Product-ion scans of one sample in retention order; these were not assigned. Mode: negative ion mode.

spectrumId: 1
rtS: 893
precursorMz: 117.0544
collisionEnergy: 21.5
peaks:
117.0544 | 6; 100.9245 | 14; 99.9243 | 100; 73.0279 | 23

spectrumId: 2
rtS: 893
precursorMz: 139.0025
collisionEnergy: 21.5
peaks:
139.0031 | 93; 111.0074 | 100; 96.0758 | 25; 95.0494 | 27; 78.9690 | 27
78.8757 | 24

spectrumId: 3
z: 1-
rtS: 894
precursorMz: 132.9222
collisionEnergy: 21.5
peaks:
132.9222 | 20; 116.9197 | 5; 115.9193 | 100; 100.9323 | 6; 70.9168 | 4

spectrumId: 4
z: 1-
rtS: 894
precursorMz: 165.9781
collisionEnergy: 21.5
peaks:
165.9781 | 100; 134.0058 | 1; 57.9742 | 1

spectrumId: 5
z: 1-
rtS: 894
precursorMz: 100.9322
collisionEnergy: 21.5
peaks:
100.9322 | 100; 64.9572 | 1

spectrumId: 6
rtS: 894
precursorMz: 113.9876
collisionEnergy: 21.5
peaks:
113.9878 | 22; 99.8649 | 2; 97.9299 | 13; 95.8549 | 2; 82.9766 | 2
69.9976 | 87; 69.0563 | 32; 69.0521 | 29; 68.9943 | 100; 59.0487 | 3

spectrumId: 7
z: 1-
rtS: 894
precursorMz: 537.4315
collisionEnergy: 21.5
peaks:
537.4315 | 100; 442.2545 | 1; 393.3278 | 1; 210.1637 | 1; 108.0821 | 1

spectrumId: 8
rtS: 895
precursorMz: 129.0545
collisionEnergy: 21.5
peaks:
129.0546 | 5; 101.0230 | 8; 99.9246 | 5; 85.0281 | 16; 84.9836 | 5
69.0139 | 100

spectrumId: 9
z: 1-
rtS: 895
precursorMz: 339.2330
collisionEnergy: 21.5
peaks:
339.2329 | 100; 163.1118 | 4

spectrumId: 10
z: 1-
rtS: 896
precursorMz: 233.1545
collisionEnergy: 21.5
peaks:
233.1541 | 100; 188.9414 | 1; 159.0647 | 2; 115.1577 | 1; 111.1219 | 1
100.9246 | 1; 97.0646 | 1; 83.0486 | 2

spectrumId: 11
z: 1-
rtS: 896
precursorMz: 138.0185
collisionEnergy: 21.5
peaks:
138.0185 | 100; 136.0031 | 3; 121.0377 | 3; 116.9402 | 3; 108.0202 | 9
63.0097 | 3

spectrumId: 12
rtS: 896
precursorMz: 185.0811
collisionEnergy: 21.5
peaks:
185.0811 | 97; 156.8937 | 86; 151.9313 | 8; 141.0909 | 100; 140.8988 | 56
125.0957 | 35; 123.0802 | 19

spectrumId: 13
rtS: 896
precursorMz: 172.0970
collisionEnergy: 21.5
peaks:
172.0966 | 87; 164.1236 | 6; 111.0801 | 100; 65.9700 | 5

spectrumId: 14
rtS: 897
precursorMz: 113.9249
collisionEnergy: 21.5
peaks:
113.9249 | 100; 97.9299 | 15; 69.9976 | 75; 68.9942 | 88; 59.0488 | 4
57.0330 | 3

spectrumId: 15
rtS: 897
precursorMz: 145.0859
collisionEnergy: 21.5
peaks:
145.0856 | 7; 116.9273 | 4; 116.9195 | 10; 115.9194 | 100; 101.9323 | 4
101.0593 | 9; 100.9322 | 38; 99.9243 | 6; 99.0800 | 5; 83.0487 | 9

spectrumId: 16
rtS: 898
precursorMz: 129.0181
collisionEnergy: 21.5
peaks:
129.0180 | 90; 101.0229 | 34; 99.9243 | 39; 85.0280 | 100; 84.9834 | 25

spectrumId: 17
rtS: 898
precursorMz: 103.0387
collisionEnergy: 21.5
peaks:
103.0387 | 44; 100.9243 | 24; 59.0486 | 33; 59.0123 | 11; 57.0331 | 100

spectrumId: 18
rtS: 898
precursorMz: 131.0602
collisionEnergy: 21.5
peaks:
131.0605 | 100; 113.9248 | 37; 99.9242 | 10; 90.9755 | 4; 87.0437 | 37
85.0643 | 10; 70.0585 | 27; 70.0543 | 8

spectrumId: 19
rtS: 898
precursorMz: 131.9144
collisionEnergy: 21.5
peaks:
115.9193 | 100; 100.9321 | 5; 99.9244 | 4

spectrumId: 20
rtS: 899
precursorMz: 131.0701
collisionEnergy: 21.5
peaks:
131.0699 | 53; 129.0545 | 10; 113.9249 | 100; 99.9243 | 37; 87.0437 | 89
85.0642 | 40; 82.9682 | 9; 59.9620 | 10; 55.0040 | 9

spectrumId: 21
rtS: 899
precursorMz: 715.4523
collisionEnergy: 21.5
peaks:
477.2219 | 8; 280.2363 | 13; 279.2327 | 16; 256.2371 | 4; 255.2325 | 4
163.0325 | 100

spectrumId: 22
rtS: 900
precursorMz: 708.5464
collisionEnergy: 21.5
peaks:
708.5471 | 46; 444.9498 | 2; 438.2609 | 8; 288.2925 | 39; 287.2864 | 100
241.2172 | 45; 241.1940 | 4

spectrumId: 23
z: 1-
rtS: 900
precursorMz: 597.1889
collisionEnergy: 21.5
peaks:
589.1660 | 7; 163.0323 | 9; 158.9744 | 100; 127.8514 | 7; 115.9194 | 50
112.9844 | 15; 100.9324 | 15; 82.9621 | 6; 50.0413 | 6

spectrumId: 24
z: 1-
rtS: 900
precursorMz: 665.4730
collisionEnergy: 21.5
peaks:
665.4720 | 100; 637.4782 | 6; 626.2495 | 3; 497.7357 | 3; 253.2176 | 3
223.9385 | 3; 163.0326 | 25; 147.0553 | 5; 146.9479 | 3; 73.9431 | 6
73.9391 | 4

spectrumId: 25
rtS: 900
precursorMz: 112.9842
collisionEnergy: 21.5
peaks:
112.9842 | 10; 68.9942 | 100

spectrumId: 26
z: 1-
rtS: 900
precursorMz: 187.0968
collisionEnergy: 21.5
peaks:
187.0969 | 100; 169.0857 | 2; 159.8928 | 8; 158.8921 | 7; 143.8976 | 5
143.1068 | 2; 143.0701 | 2; 142.8972 | 4; 136.9901 | 1; 126.0993 | 2
125.0959 | 49; 125.0597 | 1; 116.9271 | 1; 115.9196 | 2; 99.9245 | 1

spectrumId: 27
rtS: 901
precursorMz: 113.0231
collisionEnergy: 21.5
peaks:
68.9942 | 100

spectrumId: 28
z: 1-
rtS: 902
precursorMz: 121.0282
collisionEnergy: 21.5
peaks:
121.0282 | 100; 94.0285 | 4; 54.0843 | 2

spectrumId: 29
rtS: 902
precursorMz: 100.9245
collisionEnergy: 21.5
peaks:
101.0229 | 1; 100.9321 | 100; 100.9245 | 35; 99.9243 | 34

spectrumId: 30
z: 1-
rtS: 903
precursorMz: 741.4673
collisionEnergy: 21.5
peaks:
477.2211 | 9; 306.2518 | 2; 305.2484 | 3; 280.2366 | 2; 278.2203 | 2
277.2174 | 3; 163.0325 | 100

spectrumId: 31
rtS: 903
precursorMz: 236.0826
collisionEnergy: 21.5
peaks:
236.0834 | 26; 219.0913 | 22; 203.9404 | 16; 178.0400 | 100; 176.0242 | 88
175.8968 | 11; 174.0090 | 36; 135.9918 | 14; 103.9187 | 28; 101.9872 | 11
91.9299 | 21; 65.9787 | 11

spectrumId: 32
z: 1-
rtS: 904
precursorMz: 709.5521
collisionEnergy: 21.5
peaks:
709.5521 | 44; 438.2626 | 7; 288.2926 | 100; 241.2170 | 31

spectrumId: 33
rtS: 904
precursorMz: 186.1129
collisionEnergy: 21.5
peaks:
186.1126 | 100; 169.0861 | 2; 158.8920 | 8; 143.0701 | 2; 142.8971 | 7
142.1221 | 2; 139.8888 | 2; 125.0959 | 60; 97.0922 | 2; 94.9280 | 2
59.0122 | 2

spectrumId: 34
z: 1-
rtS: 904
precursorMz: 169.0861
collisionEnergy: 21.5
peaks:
169.0861 | 40; 125.1346 | 3; 125.0958 | 100; 125.0591 | 10; 123.0800 | 4
118.9496 | 2; 97.0643 | 7; 81.0332 | 3; 71.0486 | 8; 70.9159 | 4
70.9122 | 16

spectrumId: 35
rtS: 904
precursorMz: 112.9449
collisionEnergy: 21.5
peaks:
68.9942 | 100

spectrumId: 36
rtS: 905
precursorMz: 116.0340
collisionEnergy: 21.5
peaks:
100.9244 | 6; 99.9243 | 100; 73.0280 | 5; 69.9106 | 17

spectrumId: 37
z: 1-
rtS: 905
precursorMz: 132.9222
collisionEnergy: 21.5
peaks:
132.9221 | 18; 116.9196 | 4; 115.9194 | 100; 100.9321 | 7

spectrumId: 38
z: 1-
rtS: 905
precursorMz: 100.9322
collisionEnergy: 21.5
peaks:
100.9321 | 100; 70.9182 | 2

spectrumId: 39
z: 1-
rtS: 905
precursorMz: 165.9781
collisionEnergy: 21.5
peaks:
165.9780 | 100; 134.0058 | 1

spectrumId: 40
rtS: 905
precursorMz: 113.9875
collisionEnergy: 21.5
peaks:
113.9877 | 15; 97.9300 | 16; 70.0283 | 3; 69.9976 | 83; 68.9943 | 100
59.0486 | 2

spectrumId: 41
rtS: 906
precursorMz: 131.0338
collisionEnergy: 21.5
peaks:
131.0338 | 29; 113.9248 | 100; 113.0228 | 8; 99.9244 | 37; 87.0437 | 86
85.0643 | 29

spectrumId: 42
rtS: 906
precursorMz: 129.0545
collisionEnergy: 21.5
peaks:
129.0543 | 46; 101.0229 | 52; 99.9243 | 49; 85.0282 | 100; 79.0977 | 21
66.9879 | 17; 59.0192 | 19

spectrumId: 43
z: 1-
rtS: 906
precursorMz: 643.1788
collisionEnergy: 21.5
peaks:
461.7808 | 5; 158.9744 | 100; 115.9193 | 55; 100.9322 | 18

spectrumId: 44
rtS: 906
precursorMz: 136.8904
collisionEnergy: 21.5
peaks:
136.8905 | 100; 93.0331 | 35; 52.9913 | 3

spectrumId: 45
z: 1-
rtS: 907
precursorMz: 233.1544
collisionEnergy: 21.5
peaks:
233.1541 | 100; 188.9416 | 2; 159.0653 | 2; 97.0643 | 1; 94.9678 | 1

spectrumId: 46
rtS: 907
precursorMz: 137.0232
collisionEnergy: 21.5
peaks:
137.0231 | 100; 93.0331 | 85; 69.0117 | 9; 64.0594 | 9

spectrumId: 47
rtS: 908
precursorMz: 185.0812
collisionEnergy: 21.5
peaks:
185.0809 | 64; 156.8938 | 100; 143.9523 | 7; 141.0910 | 92; 140.8987 | 92
125.0957 | 35; 123.0799 | 15; 97.0643 | 7; 59.0123 | 9

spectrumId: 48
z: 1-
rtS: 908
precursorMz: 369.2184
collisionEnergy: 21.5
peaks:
295.1816 | 100; 233.1655 | 74; 230.2412 | 14; 82.0089 | 13; 70.8948 | 76
70.8908 | 24; 64.9636 | 14; 52.9242 | 14

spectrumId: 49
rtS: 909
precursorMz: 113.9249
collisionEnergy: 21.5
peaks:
113.9249 | 100; 97.9298 | 11; 70.0283 | 2; 69.9976 | 61; 68.9942 | 69
59.0487 | 2; 57.0332 | 2

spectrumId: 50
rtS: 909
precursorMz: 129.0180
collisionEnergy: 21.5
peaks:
129.0179 | 77; 101.0228 | 32; 99.9244 | 59; 85.0279 | 100

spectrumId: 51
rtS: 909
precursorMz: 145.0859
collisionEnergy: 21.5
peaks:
145.0857 | 4; 116.9272 | 5; 116.9195 | 10; 115.9194 | 100; 101.9324 | 4
101.0594 | 5; 100.9322 | 39; 99.9243 | 5; 99.0800 | 3; 83.0488 | 4

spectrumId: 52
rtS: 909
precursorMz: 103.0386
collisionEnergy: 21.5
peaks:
103.0386 | 20; 100.9247 | 17; 99.9242 | 5; 95.9180 | 4; 75.0071 | 4
68.9938 | 15; 68.9897 | 100; 59.0487 | 8; 57.0331 | 49

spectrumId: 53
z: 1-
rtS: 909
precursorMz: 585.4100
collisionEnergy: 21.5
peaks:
585.4095 | 100; 567.4019 | 8; 557.4180 | 10; 288.9845 | 2; 245.0749 | 30
163.0326 | 44; 162.0249 | 8; 147.0554 | 4; 104.9547 | 2; 65.0470 | 7
65.0438 | 3

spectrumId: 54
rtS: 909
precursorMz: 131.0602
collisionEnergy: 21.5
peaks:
131.0602 | 100; 113.9248 | 52; 113.0228 | 3; 100.1221 | 3; 99.9244 | 17
98.9373 | 4; 87.0437 | 32; 85.0644 | 16; 85.0276 | 3; 70.0492 | 30
59.0123 | 3

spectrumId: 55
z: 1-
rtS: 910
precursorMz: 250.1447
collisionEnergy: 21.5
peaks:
250.1446 | 100; 204.9800 | 2; 134.9862 | 4; 103.9188 | 2

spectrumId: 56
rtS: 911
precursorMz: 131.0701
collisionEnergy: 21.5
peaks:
131.0699 | 39; 115.1034 | 5; 113.9249 | 100; 99.9244 | 50; 87.0437 | 61
86.0420 | 5; 85.0644 | 29; 69.0330 | 7

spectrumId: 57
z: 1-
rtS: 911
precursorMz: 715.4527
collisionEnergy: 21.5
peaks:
669.5858 | 2; 477.2225 | 5; 280.2361 | 10; 279.2330 | 14; 256.2357 | 3
255.2345 | 5; 163.0325 | 100

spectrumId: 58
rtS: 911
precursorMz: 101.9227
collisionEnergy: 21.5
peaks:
101.9226 | 63; 99.9244 | 100; 57.0331 | 3

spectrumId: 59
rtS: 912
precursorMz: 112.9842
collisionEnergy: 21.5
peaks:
112.9842 | 10; 68.9942 | 100

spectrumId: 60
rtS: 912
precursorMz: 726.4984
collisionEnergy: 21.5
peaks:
387.3400 | 3; 255.3077 | 3; 163.0326 | 8; 158.9744 | 100; 115.9192 | 34
105.9329 | 3; 100.9321 | 17; 62.0530 | 3

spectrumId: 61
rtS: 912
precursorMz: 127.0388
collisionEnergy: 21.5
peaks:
127.0390 | 74; 110.1310 | 32; 85.0128 | 35; 83.0485 | 100; 62.9595 | 27

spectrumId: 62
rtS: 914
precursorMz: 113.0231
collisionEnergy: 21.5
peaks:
68.9942 | 100

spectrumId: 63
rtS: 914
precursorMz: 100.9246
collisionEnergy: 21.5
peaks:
100.9246 | 100; 57.0331 | 2

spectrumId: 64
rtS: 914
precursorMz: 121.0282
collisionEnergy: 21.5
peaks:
121.0282 | 100; 109.8191 | 3; 96.2577 | 2; 94.0285 | 5; 70.6077 | 16
66.5798 | 3; 66.4247 | 2; 60.3607 | 2; 52.9993 | 3

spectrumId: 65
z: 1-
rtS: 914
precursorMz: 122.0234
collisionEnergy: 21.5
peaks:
122.0235 | 100; 95.0126 | 4; 94.0285 | 37

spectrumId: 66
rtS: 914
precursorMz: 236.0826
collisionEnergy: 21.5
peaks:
236.0863 | 14; 178.0397 | 100; 176.0243 | 79; 174.0091 | 17; 152.1924 | 10
145.9294 | 16; 134.1600 | 13; 103.9187 | 27; 91.9301 | 15

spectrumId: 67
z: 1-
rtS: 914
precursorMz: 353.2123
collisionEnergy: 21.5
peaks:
353.2122 | 100; 293.0486 | 3; 226.8884 | 3

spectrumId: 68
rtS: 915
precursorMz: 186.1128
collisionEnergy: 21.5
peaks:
186.1127 | 100; 168.8302 | 2; 168.0628 | 2; 158.8920 | 11; 142.8971 | 6
142.0944 | 3; 125.0959 | 53; 120.0985 | 2; 77.9278 | 1

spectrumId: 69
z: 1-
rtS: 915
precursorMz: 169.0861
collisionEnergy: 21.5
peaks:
169.0860 | 49; 126.0988 | 6; 125.0958 | 100; 125.0597 | 7; 123.0815 | 4
99.9883 | 3; 97.0646 | 8; 71.0487 | 9

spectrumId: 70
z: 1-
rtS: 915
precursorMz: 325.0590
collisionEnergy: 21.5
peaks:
325.0589 | 100; 193.0386 | 2; 163.0322 | 15; 162.0247 | 30

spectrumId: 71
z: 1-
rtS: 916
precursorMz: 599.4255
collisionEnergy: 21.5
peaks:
599.4250 | 100; 571.4299 | 7; 421.0750 | 2; 394.3063 | 2; 358.8368 | 2
343.9539 | 2; 273.1058 | 3; 271.0045 | 2; 245.1934 | 2; 205.9123 | 2
163.0324 | 22; 62.0289 | 2; 57.0097 | 2

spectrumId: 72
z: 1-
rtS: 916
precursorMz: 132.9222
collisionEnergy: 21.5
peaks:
132.9222 | 19; 116.9197 | 5; 115.9194 | 100; 100.9322 | 7

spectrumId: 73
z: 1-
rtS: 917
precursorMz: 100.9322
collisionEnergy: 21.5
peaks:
100.9322 | 100; 83.9203 | 1; 70.9200 | 1; 70.9157 | 3

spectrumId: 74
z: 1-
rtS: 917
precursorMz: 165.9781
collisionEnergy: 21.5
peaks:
165.9781 | 100; 134.0058 | 1; 122.0599 | 1; 57.9743 | 1

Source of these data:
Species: Solanum lycopersicum
Acquired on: Thermo Q Exactive Plus Orbitrap
Preparation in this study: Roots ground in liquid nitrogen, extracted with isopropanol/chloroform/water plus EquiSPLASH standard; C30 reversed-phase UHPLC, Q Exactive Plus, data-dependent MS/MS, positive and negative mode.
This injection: strain: Moneymaker; extract: isopropanol/chloroform/methanol lipid extraction; material: roots; method: C30 reversed phase, negative mode; treatment: control (no waterlogging)
Dataset: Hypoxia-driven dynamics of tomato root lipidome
